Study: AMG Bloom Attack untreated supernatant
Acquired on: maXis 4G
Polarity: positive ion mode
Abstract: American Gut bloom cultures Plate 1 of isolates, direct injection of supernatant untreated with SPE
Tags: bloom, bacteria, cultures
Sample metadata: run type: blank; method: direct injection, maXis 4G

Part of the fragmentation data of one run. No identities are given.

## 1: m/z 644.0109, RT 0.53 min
x=249.035 y=10, x=267.115 y=15, x=268.970 y=6, x=279.895 y=10, x=350.004 y=6, x=366.049 y=7, x=374.921 y=8, x=413.402 y=11, x=444.900 y=8, x=472.355 y=6, x=472.833 y=6, x=473.848 y=5, x=485.857 y=5, x=486.364 y=6, x=517.791 y=8, x=527.459 y=8, x=548.410 y=4, x=568.864 y=5, x=582.736 y=5, x=585.247 y=8, x=601.284 y=8, x=640.959 y=12, x=644.011 y=100

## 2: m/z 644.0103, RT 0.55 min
x=310.805 y=7, x=311.992 y=7, x=318.773 y=4, x=328.825 y=8, x=408.873 y=7, x=438.850 y=14, x=441.462 y=14, x=526.871 y=6, x=579.989 y=8, x=598.618 y=6, x=602.806 y=6, x=621.997 y=5, x=644.013 y=100

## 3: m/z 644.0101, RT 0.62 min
x=232.940 y=13, x=258.932 y=7, x=265.946 y=7, x=272.960 y=6, x=296.986 y=8, x=312.909 y=7, x=321.068 y=4, x=339.992 y=7, x=358.927 y=3, x=360.904 y=8, x=368.821 y=5, x=379.925 y=7, x=390.959 y=7, x=420.995 y=4, x=421.866 y=4, x=422.890 y=5, x=429.358 y=13, x=432.879 y=7, x=439.921 y=10, x=445.877 y=4, x=490.928 y=6, x=494.995 y=7, x=520.995 y=5, x=529.881 y=6, x=553.953 y=5, x=589.878 y=6, x=644.007 y=100

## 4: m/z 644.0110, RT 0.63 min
x=74.929 y=4, x=82.945 y=5, x=114.916 y=4, x=115.038 y=5, x=145.045 y=9, x=204.924 y=3, x=208.938 y=6, x=224.048 y=6, x=224.911 y=3, x=241.004 y=8, x=260.798 y=4, x=362.994 y=7, x=372.882 y=4, x=396.944 y=5, x=490.937 y=6, x=623.023 y=4, x=640.982 y=6, x=644.011 y=100

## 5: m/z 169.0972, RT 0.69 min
x=81.070 y=13, x=84.961 y=15, x=85.027 y=10, x=138.074 y=11, x=140.028 y=10, x=151.070 y=7, x=169.096 y=100

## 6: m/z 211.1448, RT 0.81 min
x=84.962 y=9, x=85.034 y=7, x=86.096 y=20, x=127.074 y=4, x=138.131 y=6, x=144.000 y=5, x=149.007 y=7, x=149.064 y=15, x=151.019 y=6, x=154.071 y=10, x=166.120 y=8, x=167.954 y=5, x=173.017 y=6, x=178.198 y=7, x=184.027 y=7, x=184.156 y=7, x=186.988 y=6, x=188.924 y=7, x=211.146 y=100

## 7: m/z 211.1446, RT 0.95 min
x=98.061 y=5, x=108.043 y=5, x=114.094 y=8, x=127.015 y=4, x=138.129 y=8, x=138.145 y=9, x=144.000 y=8, x=154.071 y=16, x=155.157 y=15, x=167.057 y=4, x=172.983 y=6, x=176.980 y=6, x=182.102 y=8, x=183.149 y=9, x=206.988 y=4, x=211.146 y=100

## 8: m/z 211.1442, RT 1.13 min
x=83.050 y=5, x=84.957 y=4, x=98.061 y=4, x=98.975 y=7, x=114.086 y=5, x=131.924 y=6, x=138.125 y=14, x=143.997 y=5, x=145.051 y=3, x=149.071 y=8, x=154.072 y=20, x=154.096 y=6, x=174.981 y=5, x=175.982 y=7, x=176.977 y=3, x=183.154 y=14, x=198.139 y=6, x=211.147 y=100

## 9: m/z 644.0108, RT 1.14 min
x=125.035 y=6, x=132.884 y=9, x=191.103 y=8, x=294.999 y=13, x=310.952 y=11, x=329.107 y=7, x=330.980 y=14, x=332.963 y=8, x=335.155 y=8, x=354.826 y=7, x=395.266 y=10, x=395.933 y=8, x=411.425 y=11, x=416.919 y=8, x=419.845 y=11, x=422.801 y=9, x=428.989 y=8, x=429.910 y=7, x=440.092 y=8, x=449.927 y=10, x=464.905 y=12, x=466.906 y=11, x=477.070 y=9, x=508.374 y=8, x=560.923 y=8, x=572.914 y=9, x=586.220 y=8, x=644.011 y=100

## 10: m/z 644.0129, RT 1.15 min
x=190.907 y=9, x=198.939 y=7, x=210.919 y=6, x=294.939 y=8, x=302.977 y=12, x=312.959 y=5, x=334.915 y=4, x=374.842 y=8, x=432.177 y=7, x=458.840 y=11, x=460.917 y=6, x=465.450 y=9, x=495.813 y=5, x=500.763 y=6, x=517.987 y=7, x=539.990 y=6, x=541.508 y=8, x=553.083 y=8, x=557.000 y=7, x=606.471 y=5, x=622.011 y=5, x=644.004 y=100

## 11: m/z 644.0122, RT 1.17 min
x=131.002 y=7, x=171.031 y=9, x=172.946 y=9, x=178.933 y=6, x=190.972 y=10, x=192.019 y=10, x=217.922 y=9, x=218.996 y=8, x=254.918 y=8, x=292.908 y=5, x=323.127 y=8, x=326.958 y=7, x=333.927 y=12, x=396.038 y=7, x=413.265 y=5, x=424.868 y=7, x=447.941 y=8, x=448.934 y=7, x=492.752 y=4, x=568.421 y=8, x=586.986 y=5, x=601.891 y=12, x=602.006 y=8, x=623.051 y=8, x=631.493 y=10, x=644.010 y=100

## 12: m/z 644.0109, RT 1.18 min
x=204.829 y=4, x=241.898 y=9, x=310.937 y=6, x=323.947 y=6, x=332.935 y=6, x=334.867 y=5, x=361.915 y=8, x=364.876 y=10, x=367.925 y=8, x=380.027 y=6, x=395.945 y=6, x=400.914 y=5, x=406.899 y=8, x=408.962 y=10, x=419.061 y=5, x=430.866 y=3, x=448.804 y=6, x=461.029 y=6, x=465.919 y=10, x=474.930 y=7, x=476.500 y=10, x=483.084 y=4, x=496.032 y=8, x=540.003 y=3, x=554.773 y=4, x=605.067 y=5, x=631.005 y=8, x=644.006 y=100

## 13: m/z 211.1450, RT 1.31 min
x=84.959 y=16, x=86.052 y=3, x=86.110 y=7, x=98.060 y=3, x=113.031 y=8, x=114.091 y=7, x=115.075 y=7, x=121.029 y=5, x=138.024 y=6, x=138.126 y=6, x=141.066 y=5, x=142.067 y=6, x=146.034 y=5, x=149.108 y=5, x=154.075 y=14, x=165.015 y=4, x=183.152 y=10, x=184.972 y=4, x=208.012 y=4, x=211.142 y=100

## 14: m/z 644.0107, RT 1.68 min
x=156.936 y=5, x=185.951 y=7, x=191.077 y=9, x=213.941 y=9, x=216.967 y=5, x=228.050 y=6, x=232.060 y=11, x=256.862 y=6, x=269.991 y=9, x=274.082 y=9, x=274.891 y=8, x=289.957 y=7, x=313.029 y=8, x=357.854 y=8, x=363.834 y=13, x=447.132 y=7, x=449.053 y=6, x=453.065 y=7, x=453.213 y=7, x=480.759 y=8, x=497.442 y=6, x=498.109 y=6, x=502.888 y=5, x=550.935 y=8, x=570.900 y=7, x=578.692 y=8, x=598.717 y=6, x=644.004 y=100

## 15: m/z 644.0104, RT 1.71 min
x=131.002 y=10, x=145.057 y=12, x=206.985 y=8, x=218.950 y=7, x=233.129 y=6, x=236.938 y=7, x=291.997 y=10, x=320.863 y=6, x=364.995 y=6, x=366.879 y=5, x=379.927 y=9, x=395.988 y=3, x=404.870 y=6, x=408.847 y=8, x=427.870 y=7, x=440.976 y=4, x=444.724 y=6, x=445.253 y=4, x=462.395 y=6, x=488.864 y=7, x=489.905 y=5, x=512.971 y=5, x=575.016 y=7, x=641.496 y=6, x=644.014 y=100

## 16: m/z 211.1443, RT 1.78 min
x=84.959 y=6, x=86.096 y=20, x=97.989 y=5, x=98.057 y=7, x=120.980 y=8, x=122.951 y=6, x=125.935 y=9, x=138.120 y=7, x=139.136 y=5, x=143.994 y=4, x=153.056 y=5, x=155.156 y=5, x=165.063 y=6, x=166.016 y=6, x=182.960 y=5, x=187.967 y=7, x=189.009 y=5, x=193.056 y=5, x=211.142 y=100

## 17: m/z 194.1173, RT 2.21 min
x=107.049 y=10, x=135.041 y=15, x=149.108 y=11, x=153.032 y=12, x=165.004 y=6, x=169.948 y=6, x=190.952 y=8, x=194.120 y=100

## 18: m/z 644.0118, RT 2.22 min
x=155.983 y=9, x=170.997 y=9, x=177.986 y=7, x=208.050 y=11, x=219.837 y=9, x=252.951 y=9, x=274.941 y=15, x=296.847 y=17, x=312.040 y=10, x=317.983 y=9, x=324.860 y=10, x=324.952 y=9, x=351.090 y=10, x=365.022 y=7, x=367.942 y=11, x=374.822 y=7, x=376.911 y=9, x=376.981 y=9, x=391.762 y=9, x=396.154 y=17, x=430.897 y=9, x=435.921 y=11, x=438.835 y=9, x=458.838 y=16, x=459.015 y=9, x=518.961 y=11, x=641.510 y=9, x=644.014 y=100

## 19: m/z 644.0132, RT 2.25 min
x=112.922 y=7, x=203.041 y=10, x=320.908 y=9, x=324.402 y=11, x=348.966 y=11, x=363.178 y=7, x=368.860 y=8, x=371.096 y=7, x=376.925 y=9, x=412.864 y=9, x=428.860 y=6, x=432.144 y=11, x=440.867 y=7, x=450.902 y=7, x=453.813 y=6, x=456.934 y=6, x=478.468 y=9, x=479.942 y=8, x=486.155 y=7, x=499.939 y=8, x=516.005 y=9, x=519.983 y=11, x=529.830 y=8, x=539.139 y=6, x=550.515 y=15, x=555.825 y=6, x=642.445 y=8, x=644.012 y=100

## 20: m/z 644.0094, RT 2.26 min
x=113.056 y=10, x=213.965 y=10, x=264.966 y=8, x=268.062 y=9, x=286.917 y=8, x=304.085 y=8, x=322.957 y=8, x=327.876 y=11, x=373.048 y=11, x=380.786 y=7, x=408.805 y=7, x=415.024 y=6, x=416.908 y=11, x=431.836 y=11, x=436.977 y=15, x=447.992 y=8, x=449.233 y=9, x=455.987 y=7, x=472.922 y=11, x=474.446 y=14, x=475.996 y=7, x=489.067 y=9, x=501.978 y=8, x=502.495 y=8, x=533.846 y=11, x=573.093 y=7, x=598.029 y=13, x=644.014 y=100

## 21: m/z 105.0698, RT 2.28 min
x=103.051 y=9, x=105.068 y=100

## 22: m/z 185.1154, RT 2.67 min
x=75.024 y=12, x=81.027 y=8, x=86.059 y=7, x=86.096 y=15, x=100.041 y=10, x=105.046 y=12, x=114.963 y=7, x=120.982 y=6, x=127.095 y=8, x=149.135 y=7, x=149.980 y=9, x=162.005 y=22, x=163.114 y=21, x=163.981 y=5, x=169.091 y=11, x=181.124 y=6, x=185.114 y=100

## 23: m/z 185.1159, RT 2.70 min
x=98.978 y=9, x=110.093 y=7, x=116.067 y=6, x=124.096 y=8, x=127.075 y=9, x=127.096 y=8, x=132.974 y=6, x=137.962 y=9, x=139.032 y=10, x=140.102 y=5, x=143.992 y=7, x=150.954 y=7, x=161.962 y=8, x=162.007 y=16, x=163.115 y=23, x=165.124 y=9, x=167.108 y=13, x=179.988 y=13, x=180.019 y=7, x=181.010 y=11, x=181.127 y=32, x=185.116 y=100

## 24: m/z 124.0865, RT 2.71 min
x=79.052 y=9, x=95.086 y=9, x=105.045 y=10, x=113.964 y=6, x=124.085 y=100

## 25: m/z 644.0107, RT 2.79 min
x=82.942 y=15, x=84.044 y=9, x=111.090 y=11, x=149.057 y=9, x=177.106 y=11, x=194.899 y=9, x=201.118 y=9, x=207.168 y=14, x=211.151 y=9, x=212.914 y=10, x=213.103 y=19, x=217.072 y=9, x=223.066 y=11, x=245.122 y=10, x=284.894 y=9, x=346.994 y=10, x=356.047 y=16, x=367.985 y=11, x=374.770 y=12, x=425.759 y=8, x=437.029 y=12, x=441.014 y=10, x=464.947 y=9, x=569.127 y=8, x=573.588 y=11, x=605.053 y=12, x=641.008 y=11, x=644.012 y=100

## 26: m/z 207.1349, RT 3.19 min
x=84.961 y=7, x=112.993 y=9, x=124.084 y=7, x=149.076 y=7, x=149.105 y=9, x=150.049 y=11, x=155.120 y=6, x=162.008 y=6, x=167.020 y=6, x=179.027 y=6, x=190.118 y=8, x=192.093 y=4, x=201.010 y=13, x=203.000 y=6, x=207.137 y=100

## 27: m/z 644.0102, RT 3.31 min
x=80.055 y=11, x=80.945 y=8, x=115.037 y=8, x=135.998 y=8, x=146.092 y=9, x=191.908 y=8, x=263.125 y=8, x=271.109 y=7, x=274.111 y=9, x=288.930 y=6, x=322.926 y=9, x=345.018 y=7, x=346.081 y=10, x=374.781 y=7, x=385.867 y=6, x=409.032 y=8, x=412.932 y=9, x=423.455 y=6, x=426.978 y=7, x=431.058 y=6, x=492.389 y=6, x=516.461 y=11, x=540.982 y=7, x=568.161 y=7, x=590.041 y=7, x=628.370 y=9, x=641.006 y=7, x=644.007 y=100

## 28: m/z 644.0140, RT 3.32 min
x=145.052 y=7, x=198.879 y=8, x=232.891 y=13, x=242.019 y=9, x=245.933 y=7, x=280.921 y=9, x=307.933 y=7, x=316.925 y=9, x=323.208 y=7, x=366.965 y=9, x=381.241 y=9, x=400.941 y=9, x=412.939 y=11, x=431.035 y=8, x=446.966 y=7, x=452.119 y=8, x=466.996 y=8, x=467.938 y=13, x=469.454 y=9, x=528.487 y=14, x=558.964 y=9, x=570.419 y=20, x=572.691 y=7, x=572.976 y=8, x=578.424 y=11, x=579.608 y=7, x=607.032 y=10, x=644.013 y=100

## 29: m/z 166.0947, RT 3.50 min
x=84.959 y=68, x=105.033 y=7, x=111.040 y=10, x=120.083 y=27, x=120.981 y=11, x=124.086 y=47, x=124.125 y=10, x=125.078 y=11, x=125.983 y=10, x=126.044 y=17, x=137.085 y=14, x=142.030 y=13, x=143.998 y=29, x=149.012 y=13, x=149.041 y=22, x=149.077 y=10, x=153.088 y=10, x=162.004 y=5, x=166.098 y=100

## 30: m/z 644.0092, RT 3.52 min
x=216.888 y=11, x=235.147 y=10, x=250.917 y=12, x=303.948 y=14, x=318.836 y=11, x=328.806 y=9, x=338.758 y=10, x=346.958 y=11, x=369.023 y=16, x=372.118 y=9, x=378.791 y=9, x=414.650 y=12, x=414.699 y=10, x=425.833 y=10, x=435.266 y=11, x=443.028 y=9, x=453.965 y=12, x=454.967 y=12, x=462.887 y=11, x=492.466 y=12, x=524.070 y=10, x=536.919 y=12, x=541.860 y=10, x=547.245 y=10, x=562.846 y=12, x=611.001 y=17, x=641.022 y=10, x=644.010 y=100

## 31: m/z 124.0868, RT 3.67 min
x=107.061 y=7, x=124.087 y=100

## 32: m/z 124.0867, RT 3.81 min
x=83.059 y=8, x=124.086 y=100

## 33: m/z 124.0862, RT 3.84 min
x=79.050 y=5, x=83.061 y=14, x=93.041 y=6, x=102.970 y=5, x=106.075 y=13, x=107.075 y=6, x=124.086 y=100

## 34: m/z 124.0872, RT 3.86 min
x=83.058 y=10, x=84.959 y=6, x=101.008 y=8, x=106.079 y=6, x=107.077 y=4, x=124.085 y=100

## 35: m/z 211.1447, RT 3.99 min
x=98.059 y=12, x=110.058 y=5, x=114.090 y=8, x=121.088 y=6, x=127.975 y=7, x=138.130 y=15, x=154.069 y=13, x=155.154 y=9, x=168.071 y=7, x=169.080 y=11, x=183.152 y=13, x=186.975 y=7, x=211.146 y=100

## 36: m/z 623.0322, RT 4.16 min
x=125.992 y=16, x=182.967 y=14, x=212.920 y=15, x=227.926 y=17, x=241.946 y=20, x=243.942 y=34, x=244.926 y=28, x=245.937 y=80, x=246.921 y=44, x=247.932 y=34, x=266.930 y=14, x=269.938 y=26, x=285.955 y=15, x=287.953 y=21, x=289.942 y=31, x=309.955 y=13, x=329.959 y=19, x=331.953 y=23, x=351.958 y=22, x=373.961 y=14, x=393.973 y=30, x=413.979 y=31, x=455.991 y=28, x=475.993 y=28, x=477.992 y=36, x=540.010 y=59, x=558.018 y=36, x=623.033 y=100

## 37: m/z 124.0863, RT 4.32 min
x=83.056 y=6, x=84.958 y=3, x=97.026 y=3, x=104.050 y=2, x=106.058 y=5, x=106.076 y=3, x=112.031 y=2, x=124.087 y=100

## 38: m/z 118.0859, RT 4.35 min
x=97.989 y=6, x=118.085 y=100

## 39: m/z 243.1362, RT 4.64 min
x=118.949 y=6, x=119.056 y=10, x=120.079 y=9, x=143.106 y=8, x=144.948 y=6, x=151.067 y=13, x=179.082 y=12, x=181.079 y=7, x=197.098 y=11, x=202.809 y=9, x=210.080 y=13, x=215.024 y=8, x=216.023 y=9, x=217.133 y=8, x=220.975 y=7, x=228.108 y=8, x=243.137 y=100

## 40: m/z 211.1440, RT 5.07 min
x=86.096 y=17, x=98.059 y=9, x=111.061 y=9, x=128.955 y=6, x=129.900 y=5, x=138.128 y=6, x=139.019 y=5, x=155.148 y=17, x=166.984 y=10, x=167.958 y=9, x=175.042 y=6, x=180.078 y=6, x=183.144 y=7, x=184.155 y=5, x=192.099 y=8, x=211.143 y=100

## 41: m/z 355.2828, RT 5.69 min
x=79.022 y=6, x=80.948 y=5, x=111.113 y=5, x=131.090 y=6, x=131.911 y=6, x=141.111 y=5, x=147.081 y=5, x=148.089 y=5, x=163.153 y=4, x=180.892 y=5, x=249.133 y=5, x=272.081 y=3, x=295.087 y=4, x=298.849 y=6, x=313.111 y=4, x=313.294 y=5, x=327.087 y=7, x=331.309 y=11, x=353.153 y=3, x=355.281 y=100

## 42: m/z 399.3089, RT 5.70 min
x=80.950 y=10, x=84.955 y=7, x=131.002 y=6, x=164.933 y=6, x=178.024 y=11, x=187.944 y=8, x=192.843 y=7, x=194.075 y=6, x=211.023 y=5, x=233.223 y=6, x=256.939 y=5, x=285.956 y=4, x=339.153 y=6, x=353.902 y=4, x=361.868 y=7, x=399.306 y=100

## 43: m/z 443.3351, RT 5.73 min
x=111.091 y=4, x=140.901 y=7, x=166.917 y=8, x=250.804 y=6, x=253.126 y=4, x=259.995 y=5, x=283.266 y=6, x=288.905 y=5, x=291.963 y=5, x=306.754 y=8, x=341.245 y=4, x=342.900 y=7, x=349.979 y=4, x=379.840 y=3, x=381.043 y=4, x=407.205 y=4, x=427.222 y=4, x=437.759 y=4, x=443.334 y=100

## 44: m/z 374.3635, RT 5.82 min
x=88.076 y=5, x=89.054 y=2, x=96.923 y=2, x=113.117 y=2, x=118.088 y=5, x=134.878 y=4, x=140.903 y=2, x=149.054 y=3, x=186.906 y=2, x=212.991 y=2, x=242.054 y=3, x=242.938 y=3, x=250.829 y=2, x=258.825 y=2, x=277.897 y=2, x=280.307 y=3, x=294.318 y=3, x=315.011 y=2, x=315.067 y=2, x=319.000 y=2, x=326.348 y=11, x=327.344 y=5, x=328.141 y=2, x=337.989 y=3, x=356.362 y=3, x=357.356 y=2, x=372.228 y=2, x=374.364 y=100

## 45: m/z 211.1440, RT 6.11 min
x=86.083 y=9, x=105.037 y=11, x=114.090 y=11, x=134.017 y=11, x=150.071 y=8, x=152.038 y=8, x=154.077 y=12, x=167.155 y=8, x=168.072 y=12, x=169.941 y=16, x=170.005 y=9, x=170.987 y=12, x=211.146 y=100

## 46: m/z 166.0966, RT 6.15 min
x=80.948 y=5, x=83.062 y=6, x=84.963 y=11, x=103.055 y=3, x=107.062 y=5, x=120.083 y=31, x=121.081 y=4, x=121.886 y=3, x=124.085 y=64, x=125.085 y=7, x=139.096 y=9, x=139.115 y=10, x=143.993 y=8, x=149.072 y=5, x=151.079 y=7, x=166.100 y=100

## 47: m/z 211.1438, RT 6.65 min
x=82.061 y=12, x=86.095 y=17, x=98.067 y=14, x=154.076 y=12, x=183.150 y=19, x=211.142 y=100

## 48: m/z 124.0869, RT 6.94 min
x=83.062 y=3, x=124.087 y=100

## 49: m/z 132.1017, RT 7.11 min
x=86.094 y=100, x=87.102 y=9, x=121.972 y=6, x=132.102 y=41

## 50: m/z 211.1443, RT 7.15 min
x=82.942 y=6, x=114.090 y=10, x=120.043 y=11, x=133.072 y=10, x=168.079 y=37, x=184.151 y=14, x=195.096 y=9, x=211.147 y=100

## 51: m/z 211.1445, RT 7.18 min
x=86.094 y=33, x=119.065 y=9, x=150.060 y=9, x=151.051 y=11, x=168.078 y=14, x=195.128 y=20, x=211.146 y=100
